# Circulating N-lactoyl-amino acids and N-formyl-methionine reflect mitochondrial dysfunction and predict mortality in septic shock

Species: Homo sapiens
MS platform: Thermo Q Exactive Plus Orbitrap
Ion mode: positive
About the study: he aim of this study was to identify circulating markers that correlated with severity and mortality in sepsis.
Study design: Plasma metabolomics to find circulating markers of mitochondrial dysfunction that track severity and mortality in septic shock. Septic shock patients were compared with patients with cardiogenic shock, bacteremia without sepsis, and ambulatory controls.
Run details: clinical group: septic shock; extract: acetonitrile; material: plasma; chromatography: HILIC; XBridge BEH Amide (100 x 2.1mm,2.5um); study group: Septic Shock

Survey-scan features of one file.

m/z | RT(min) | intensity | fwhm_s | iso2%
448.783 | 6.55 | 9.1e4 | 6 | -
285.120 | 6.55 | 8.9e4 | 6 | -
242.067 | 6.55 | 8.8e4 | 6 | -
97.040 | 6.55 | 8.8e4 | 18 | -
203.103 | 6.55 | 8.3e4 | 6 | -
115.050 | 6.55 | 8.2e4 | 16 | -
89.035 | 6.55 | 7.0e4 | 9 | -
128.071 | 6.55 | 7.0e4 | 18 | -
148.074 | 6.55 | 6.9e4 | 9 | -
143.118 | 6.57 | 1.4e6 | 10 | -
204.913 | 6.57 | 4.2e5 | 9 | -
244.129 | 6.57 | 2.1e5 | 6 | -
85.040 | 6.57 | 1.6e5 | 28 | -
346.844 | 6.57 | 1.1e5 | 6 | -
388.855 | 6.57 | 7.3e4 | 6 | -
270.885 | 6.59 | 1.8e5 | 9 | -
286.916 | 6.59 | 1.5e5 | 9 | -
310.877 | 6.59 | 1.2e5 | 5 | -
352.888 | 6.59 | 8.4e4 | 5 | -
328.927 | 6.59 | 6.6e4 | 9 | -
412.816 | 6.59 | 6.5e4 | 6 | -
122.081 | 6.61 | 9.6e5 | 19 | -
234.918 | 6.61 | 4.4e5 | 4 | -
168.946 | 6.61 | 4.0e5 | 4 | -
376.849 | 6.61 | 6.6e4 | 9 | -
261.156 | 6.63 | 2.9e5 | 4 | -
286.140 | 6.63 | 2.6e5 | 9 | -
147.113 | 6.63 | 2.3e5 | 19 | -
365.174 | 6.63 | 1.3e5 | 5 | -
88.039 | 6.65 | 3.2e5 | 4 | -
158.092 | 6.65 | 2.6e5 | 8 | -
145.097 | 6.65 | 2.0e5 | 9 | -
73.076 | 6.65 | 8.5e4 | 18 | -
159.076 | 6.67 | 1.5e6 | 9 | -
129.066 | 6.67 | 1.4e6 | 7 | -
143.082 | 6.67 | 8.6e5 | 7 | -
78.768 | 6.67 | 5.2e5 | 12 | -
937.208 | 6.67 | 3.8e5 | 6 | -
124.037 | 6.67 | 2.3e5 | 14 | -
236.090 | 6.67 | 1.4e5 | 7 | -
88.039 | 6.69 | 1.1e6 | 5 | -
86.060 | 6.69 | 9.8e5 | 6 | -
293.437 | 6.69 | 3.6e5 | 7 | -
205.082 | 6.69 | 2.9e5 | 10 | -
75.946 | 6.69 | 2.2e5 | 8 | -
101.047 | 6.69 | 2.0e5 | 6 | -
991.120 | 6.71 | 1.3e6 | 5 | -
665.075 | 6.71 | 1.3e6 | 3 | -
73.273 | 6.71 | 1.1e6 | 7 | -
371.075 | 6.71 | 7.6e5 | 7 | -
175.031 | 6.71 | 7.5e5 | 6 | -
290.384 | 6.71 | 6.5e5 | 7 | -
334.042 | 6.71 | 5.9e5 | 3 | -
328.082 | 6.71 | 5.8e5 | 6 | -
627.127 | 6.71 | 5.6e5 | 5 | -
339.036 | 6.71 | 5.3e5 | 8 | -
146.045 | 6.71 | 4.4e5 | 7 | -
82.759 | 6.71 | 4.4e5 | 6 | -
73.524 | 6.71 | 3.0e5 | 6 | -
429.012 | 6.71 | 2.9e5 | 5 | -
74.060 | 6.71 | 2.6e5 | 24 | -
176.055 | 6.71 | 2.4e5 | 6 | -
127.050 | 6.71 | 2.4e5 | 13 | -
134.045 | 6.71 | 2.1e5 | 8 | -
349.055 | 6.73 | 1.3e6 | 6 | -
287.055 | 6.73 | 1.2e6 | 6 | -
507.055 | 6.73 | 8.6e5 | 5 | -
683.064 | 6.73 | 6.2e5 | 8 | -
390.082 | 6.73 | 5.3e5 | 5 | -
376.064 | 6.73 | 4.2e5 | 5 | -
350.019 | 6.73 | 3.2e5 | 7 | -
307.114 | 6.73 | 3.1e5 | 8 | -
292.760 | 6.73 | 2.6e5 | 8 | -
217.082 | 6.73 | 1.8e5 | 16 | -
85.076 | 6.73 | 1.8e5 | 12 | -
97.076 | 6.73 | 1.1e5 | 9 | -
83.060 | 6.75 | 4.4e5 | 12 | -
314.892 | 6.75 | 3.1e5 | 7 | -
315.050 | 6.77 | 4.2e5 | 6 | -
429.023 | 6.77 | 1.4e5 | 13 | -
104.992 | 6.79 | 7.0e5 | 15 | -
375.009 | 6.79 | 6.6e5 | 19 | -
393.057 | 6.79 | 4.0e5 | 7 | -
203.139 | 6.79 | 3.8e5 | 14 | -
351.159 | 6.79 | 3.6e5 | 8 | -
315.110 | 6.79 | 3.6e5 | 9 | -
629.153 | 6.79 | 3.5e5 | 7 | -
317.065 | 6.79 | 1.6e5 | 13 | -
344.015 | 6.79 | 1.2e5 | 14 | -
705.047 | 6.79 | 9.7e4 | 9 | -
81.045 | 6.79 | 7.9e4 | 107 | -
997.136 | 6.79 | 7.5e4 | 6 | -
337.062 | 6.81 | 1.2e6 | 14 | -
264.119 | 6.81 | 2.0e5 | 16 | -
455.138 | 6.81 | 1.2e5 | 5 | -
651.135 | 6.81 | 9.7e4 | 11 | -
959.188 | 6.81 | 6.6e4 | 6 | -
286.104 | 6.81 | 6.3e4 | 13 | -
132.077 | 6.83 | 6.4e5 | 8 | -
128.954 | 6.83 | 5.4e5 | 6 | -
359.043 | 6.83 | 3.8e5 | 19 | -
667.100 | 6.83 | 2.9e5 | 12 | -
731.730 | 6.83 | 2.3e5 | 8 | -
315.045 | 6.83 | 2.0e5 | 8 | -
268.102 | 6.83 | 1.2e5 | 7 | -
176.103 | 6.83 | 1.1e5 | 19 | -
203.103 | 6.83 | 9.5e4 | 12 | -
315.029 | 6.83 | 8.4e4 | 7 | -
727.029 | 6.83 | 7.1e4 | 13 | -
250.111 | 6.83 | 6.5e4 | 11 | -
204.123 | 6.83 | 6.4e4 | 19 | -
689.082 | 6.84 | 1.3e5 | 11 | -
451.204 | 6.84 | 1.2e5 | 8 | -
188.176 | 6.84 | 1.0e5 | 84 | -
266.106 | 6.84 | 6.3e4 | 13 | -
323.181 | 6.86 | 4.8e5 | 6 | -
329.201 | 6.86 | 2.6e5 | 6 | -
481.133 | 6.86 | 1.1e5 | 21 | -
211.069 | 6.86 | 1.1e5 | 21 | -
337.050 | 6.86 | 1.1e5 | 18 | -
350.211 | 6.86 | 1.0e5 | 10 | -
403.084 | 6.86 | 8.8e4 | 6 | -
159.113 | 6.86 | 8.6e4 | 12 | -
364.142 | 6.86 | 8.0e4 | 12 | -
478.992 | 6.86 | 7.1e4 | 14 | -
408.180 | 6.86 | 7.0e4 | 10 | -
145.061 | 6.86 | 6.5e4 | 10 | -
711.062 | 6.86 | 6.5e4 | 12 | -
312.050 | 6.86 | 6.2e4 | 8 | -
194.103 | 6.86 | 6.2e4 | 260 | -
349.017 | 6.88 | 8.5e5 | 29 | -
282.058 | 6.88 | 8.2e5 | 7 | 9
351.213 | 6.88 | 7.0e5 | 6 | -
473.149 | 6.88 | 6.5e5 | 5 | -
241.070 | 6.88 | 6.0e5 | 18 | -
346.020 | 6.88 | 4.0e5 | 21 | -
357.233 | 6.88 | 3.6e5 | 6 | -
351.013 | 6.88 | 3.4e5 | 22 | -
451.167 | 6.88 | 3.0e5 | 5 | -
257.074 | 6.88 | 2.6e5 | 30 | -
157.061 | 6.88 | 2.0e5 | 52 | -
171.096 | 6.88 | 1.9e5 | 26 | -
337.196 | 6.88 | 1.3e5 | 5 | -
198.038 | 6.88 | 1.2e5 | 27 | -
171.077 | 6.88 | 1.1e5 | 54 | -
263.088 | 6.88 | 7.7e4 | 13 | -
367.207 | 6.88 | 7.5e4 | 5 | -
343.217 | 6.88 | 7.5e4 | 5 | -
229.155 | 6.88 | 7.3e4 | 12 | -
451.005 | 6.88 | 7.3e4 | 18 | -
152.071 | 6.88 | 6.9e4 | 84 | -
80.050 | 6.90 | 3.6e5 | 71 | -
394.146 | 6.90 | 2.1e5 | 5 | -
416.127 | 6.90 | 1.9e5 | 5 | -
396.990 | 6.90 | 1.8e5 | 14 | -
370.999 | 6.90 | 1.2e5 | 19 | -
387.151 | 6.90 | 8.6e4 | 8 | -
347.018 | 6.92 | 5.2e5 | 17 | -
191.103 | 6.92 | 4.4e5 | 61 | -
450.158 | 6.92 | 3.6e5 | 6 | -
367.991 | 6.92 | 2.2e5 | 16 | -
342.189 | 6.92 | 1.6e5 | 6 | -
141.066 | 6.92 | 1.0e5 | 51 | -
72.081 | 6.92 | 8.9e4 | 102 | -
242.067 | 6.92 | 6.7e4 | 12 | -
129.102 | 6.94 | 1.1e6 | 7 | -
110.071 | 6.94 | 7.8e5 | 21 | -
132.077 | 6.94 | 7.3e5 | 44 | -
177.087 | 6.94 | 4.7e5 | 74 | -
114.066 | 6.94 | 4.1e5 | 79 | -
359.124 | 6.94 | 2.2e5 | 22 | -
350.229 | 6.94 | 2.1e5 | 7 | -
381.026 | 6.94 | 1.8e5 | 18 | -
300.167 | 6.94 | 1.6e5 | 7 | -
347.122 | 6.94 | 1.6e5 | 9 | -
365.105 | 6.94 | 1.4e5 | 12 | -
527.159 | 6.94 | 1.4e5 | 6 | -
232.141 | 6.94 | 1.3e5 | 7 | -
356.249 | 6.94 | 1.2e5 | 6 | -
277.140 | 6.94 | 1.0e5 | 14 | -
522.203 | 6.94 | 8.8e4 | 6 | -
353.142 | 6.94 | 8.2e4 | 5 | -
263.056 | 6.94 | 8.0e4 | 35 | -
403.008 | 6.94 | 7.2e4 | 18 | -
377.146 | 6.94 | 6.7e4 | 10 | -
390.982 | 6.94 | 6.7e4 | 17 | -
261.077 | 6.94 | 6.6e4 | 28 | -
289.072 | 6.94 | 6.4e4 | 43 | -
227.064 | 6.94 | 6.2e4 | 26 | -
331.148 | 6.96 | 4.4e5 | 11 | -
169.058 | 6.96 | 4.2e5 | 15 | -
317.132 | 6.96 | 2.3e5 | 6 | -
323.153 | 6.96 | 1.1e5 | 6 | -
234.918 | 6.96 | 1.0e5 | 65 | -
239.139 | 6.99 | 3.0e5 | 7 | -
156.150 | 6.99 | 1.3e5 | 7 | -
332.193 | 7.01 | 2.0e5 | 7 | -
185.033 | 7.01 | 1.0e5 | 14 | -
436.143 | 7.01 | 8.6e4 | 5 | -
277.029 | 7.01 | 6.6e4 | 12 | -
